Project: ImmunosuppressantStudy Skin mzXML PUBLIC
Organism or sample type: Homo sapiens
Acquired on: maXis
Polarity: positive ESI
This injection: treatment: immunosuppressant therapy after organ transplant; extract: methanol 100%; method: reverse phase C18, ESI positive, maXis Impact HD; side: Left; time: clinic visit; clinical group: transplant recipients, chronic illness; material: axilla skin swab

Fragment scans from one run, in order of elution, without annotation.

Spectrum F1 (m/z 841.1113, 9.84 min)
big peaks | 115.112, 117.091, 173.154, 214.155, 231.195, 233.174, 429.283
mid-size peaks | 174.156, 175.132, 185.134, 243.174, 272.196, 289.237, 311.219, 347.279, 369.258, 371.240, 427.304, 485.344, 487.322, 601.425, 841.112

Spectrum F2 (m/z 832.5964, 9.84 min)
big peaks | 115.111, 117.091, 173.152, 231.195, 429.280, 485.350
mid-size peaks | 174.159, 175.130, 233.173, 255.155, 299.054, 311.217, 313.203, 369.259, 371.239, 388.274, 445.309, 487.323, 543.383, 561.399, 659.464, 675.465

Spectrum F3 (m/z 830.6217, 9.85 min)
big peaks | 115.111, 117.091, 173.153, 231.191, 233.174
mid-size peaks | 115.079, 174.155, 175.131, 176.135, 234.175, 307.244, 371.239, 383.788, 429.279, 445.316, 472.431, 487.325, 543.400, 546.369, 601.421, 620.432, 659.468

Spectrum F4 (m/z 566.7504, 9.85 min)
big peaks | 115.111, 173.151, 223.073, 282.276, 369.257, 371.240, 379.768, 429.282, 485.341, 487.327, 543.379, 545.367, 563.373, 564.374

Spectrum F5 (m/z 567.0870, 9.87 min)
big peaks | 115.112, 117.092, 173.131, 173.154, 195.970, 311.221, 369.258, 371.194, 371.237, 372.238, 387.275, 389.251, 429.275, 445.313, 485.343, 487.319, 505.330, 563.371

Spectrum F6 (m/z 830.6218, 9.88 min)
big peaks | 115.110, 117.090, 173.153, 231.190, 429.281
mid-size peaks | 115.076, 157.125, 174.157, 175.133, 233.175, 250.210, 255.157, 289.237, 291.216, 311.218, 369.250, 427.299, 488.323, 501.335, 543.378, 717.507, 775.550

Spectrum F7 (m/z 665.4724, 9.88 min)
big peaks | 87.046, 173.019, 173.153, 185.119, 196.973, 233.020, 255.155, 271.934, 281.158, 295.895, 337.071, 369.259, 426.903, 429.281, 455.225, 508.955, 551.333, 562.390, 633.459, 642.039, 662.430, 663.399

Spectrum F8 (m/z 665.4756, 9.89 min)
big peaks | 115.112, 117.094, 147.012, 158.963, 173.152, 231.188, 234.025, 283.263, 309.279, 311.213, 346.963, 371.240, 372.251, 387.269, 447.285, 457.331, 465.824, 488.318, 524.376, 561.381, 613.926, 631.443

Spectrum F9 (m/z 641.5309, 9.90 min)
big peaks | 641.530
mid-size peaks | 101.072, 165.043, 173.985, 247.127, 283.111, 295.880, 317.884, 364.180, 385.949, 387.190, 389.930, 399.182, 423.293, 429.276, 429.899, 435.201, 459.801, 509.245
small peaks | 193.091, 312.309, 329.167

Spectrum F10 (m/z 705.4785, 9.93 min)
big peaks | 115.114, 117.089, 157.128, 200.121, 202.022, 203.124, 234.177, 291.217, 331.205, 354.938, 371.241, 379.245, 390.252, 443.947, 452.506, 467.810, 487.320, 511.331, 530.924, 548.816, 656.543, 678.569

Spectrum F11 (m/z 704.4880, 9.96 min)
big peaks | 226.951, 362.931
mid-size peaks | 82.943, 87.042, 133.021, 145.028, 158.966, 200.957, 227.954, 242.937, 294.933, 317.873, 379.249, 430.918, 482.799, 489.882, 500.772, 549.292, 583.926, 608.883, 618.404, 700.435

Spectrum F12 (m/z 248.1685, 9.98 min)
big peaks | 107.061, 124.086, 148.087
mid-size peaks | 123.085, 125.090, 151.096, 160.062, 165.084
small peaks | 132.066, 165.114, 189.111, 205.148, 246.146
